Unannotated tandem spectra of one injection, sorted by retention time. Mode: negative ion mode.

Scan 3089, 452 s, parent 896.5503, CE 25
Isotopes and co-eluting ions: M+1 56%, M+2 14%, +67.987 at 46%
m/z,intensità %
828.562,100
241.012,20
241.217,18
288.293,17
377.210,14
539.264,12
92.064,6
152.996,5
223.000,5
828.719,5
556.177,3
424.287,3
822.631,3
115.120,3
694.984,3
828.443,2

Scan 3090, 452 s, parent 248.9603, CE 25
m/z,intensità %
112.984,100

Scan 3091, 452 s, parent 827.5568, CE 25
m/z,intensità %
827.555,100
287.285,31
241.012,29
241.217,26
539.261,15
377.211,14
152.995,11
91.953,8
521.970,8
353.410,7
434.949,7
520.143,7
537.842,7

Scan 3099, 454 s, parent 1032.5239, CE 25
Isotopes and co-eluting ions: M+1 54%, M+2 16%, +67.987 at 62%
m/z,intensità %
828.559,100
398.966,25
241.216,22
330.983,21
577.878,15
241.012,14
514.785,12
303.047,12
104.915,12
272.039,12
228.026,11
80.931,10

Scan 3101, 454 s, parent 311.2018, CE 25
m/z,intensità %
174.955,100
311.199,84
149.096,13
146.960,9
125.933,6
202.920,6

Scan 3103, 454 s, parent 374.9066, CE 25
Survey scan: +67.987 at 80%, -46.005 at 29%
m/z,intensità %
102.956,100
299.235,11
112.984,10
293.093,10
114.038,10
163.050,9

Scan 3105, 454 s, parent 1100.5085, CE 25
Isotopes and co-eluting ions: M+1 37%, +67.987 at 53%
m/z,intensità %
828.560,100
330.980,43
398.969,35
782.251,32
466.945,27
192.034,27
92.926,25
116.953,25

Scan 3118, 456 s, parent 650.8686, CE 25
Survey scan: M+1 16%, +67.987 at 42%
m/z,intensità %
242.944,100
581.093,90
174.955,88
617.484,26
320.386,25
231.137,25
310.932,25
312.666,25
148.907,24

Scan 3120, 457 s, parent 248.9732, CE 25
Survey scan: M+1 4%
m/z,intensità %
248.973,100
112.984,1

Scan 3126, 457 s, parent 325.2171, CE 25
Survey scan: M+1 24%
m/z,intensità %
325.217,100
149.096,10
219.042,10
118.095,9
93.939,8
187.844,8
116.935,8

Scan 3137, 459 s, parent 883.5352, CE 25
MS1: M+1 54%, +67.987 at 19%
m/z,intensità %
281.249,100
747.516,79
255.232,78
883.527,73
283.266,45
301.220,43
241.012,42
484.880,23
673.320,23
783.286,21
305.703,20
122.838,19

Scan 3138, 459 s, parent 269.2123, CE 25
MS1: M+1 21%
m/z,intensità %
269.212,100
203.167,7

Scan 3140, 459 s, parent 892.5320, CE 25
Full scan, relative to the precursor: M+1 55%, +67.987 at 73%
m/z,intensità %
112.985,100
581.040,41
311.809,13
334.671,11
457.154,11
733.512,11
344.239,11
160.209,11
337.200,10
508.713,10

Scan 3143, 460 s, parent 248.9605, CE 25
m/z,intensità %
112.984,100

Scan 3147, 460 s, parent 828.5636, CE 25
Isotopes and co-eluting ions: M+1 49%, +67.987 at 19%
m/z,intensità %
828.565,100
241.012,30
377.209,18
288.292,17
353.283,12
171.901,11

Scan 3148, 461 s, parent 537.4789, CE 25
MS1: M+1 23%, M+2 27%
m/z,intensità %
97.479,100
390.485,30
221.335,28
354.576,25
207.506,25
185.050,24
136.285,24

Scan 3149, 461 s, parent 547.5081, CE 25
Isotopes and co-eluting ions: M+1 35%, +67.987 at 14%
m/z,intensità %
97.479,100
326.656,18
313.839,17
97.690,16
168.427,16
136.146,16
89.375,15
133.578,15
82.836,15
119.253,15
101.336,14

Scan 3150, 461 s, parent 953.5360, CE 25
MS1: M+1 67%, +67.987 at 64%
m/z,intensità %
885.546,100
305.247,29
281.249,26
728.921,18
800.356,17
424.234,15

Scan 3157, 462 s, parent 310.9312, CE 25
m/z,intensità %
174.955,100
146.961,13
149.097,11

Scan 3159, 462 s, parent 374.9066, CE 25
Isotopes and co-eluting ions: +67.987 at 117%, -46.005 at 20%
m/z,intensità %
102.955,100
97.478,52
112.984,34
241.086,16
96.498,14
80.785,13

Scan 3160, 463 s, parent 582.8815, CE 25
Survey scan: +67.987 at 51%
m/z,intensità %
242.942,100
174.955,92
97.476,35
294.263,24
292.543,22
97.339,20
84.277,19

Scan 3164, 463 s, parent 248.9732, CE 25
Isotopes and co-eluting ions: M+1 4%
m/z,intensità %
248.973,100
112.984,1

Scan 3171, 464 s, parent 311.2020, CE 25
m/z,intensità %
174.955,100
311.199,89
149.096,17
146.961,9
192.871,7

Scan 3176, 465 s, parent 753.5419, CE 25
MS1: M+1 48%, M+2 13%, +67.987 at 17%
m/z,intensità %
241.217,100
666.509,83
377.210,77
152.995,53
288.292,41
395.220,28
78.958,24
753.542,18
424.285,16
442.294,4
96.968,4
600.295,2
148.130,2

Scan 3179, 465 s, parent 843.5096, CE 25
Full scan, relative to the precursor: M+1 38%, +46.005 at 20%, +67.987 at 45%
m/z,intensità %
775.525,100
241.217,23
504.235,23
843.507,23
377.208,22
281.247,19
152.995,16
288.291,13
625.844,8
667.166,8
282.251,8
249.205,8

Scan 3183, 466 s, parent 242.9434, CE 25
m/z,intensità %
174.955,100
146.960,38
225.150,7
144.126,4

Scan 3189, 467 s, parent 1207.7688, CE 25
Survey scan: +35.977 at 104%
m/z,intensità %
221.154,100
230.099,50
112.984,40
427.095,39
222.158,36
389.122,35
246.852,32
194.786,31
97.057,28

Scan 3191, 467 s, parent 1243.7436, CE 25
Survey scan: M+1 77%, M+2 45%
m/z,intensità %
221.154,100
655.427,37
1174.746,37
624.366,34
106.891,30
518.631,29
329.256,29
548.468,26

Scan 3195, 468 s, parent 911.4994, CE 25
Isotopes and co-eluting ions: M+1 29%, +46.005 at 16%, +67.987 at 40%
m/z,intensità %
775.520,100
581.019,35
843.512,32
581.097,31
370.850,27
723.354,22
581.898,21

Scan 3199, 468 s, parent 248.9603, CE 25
m/z,intensità %
112.984,100

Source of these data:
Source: Homo sapiens
Acquired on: Thermo Q Exactive Orbitrap
Run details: blank or medium control
Study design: Targeted lipidomics of RCC4 clear cell renal carcinoma cells comparing STBD1 knockdown with control shRNA cells. The study asks how STBD1 affects lipid composition and lipid droplet metabolism. Runs were acquired in positive and negative ion mode, with pooled QC runs.
Sample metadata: extract: methanol-chloroform lipid extraction; method: negative ion mode; medium: DMEM with 10% fetal bovine serum; strain: RCC4; genotype: control shRNA (shNC); material: renal cancer cells
Dataset: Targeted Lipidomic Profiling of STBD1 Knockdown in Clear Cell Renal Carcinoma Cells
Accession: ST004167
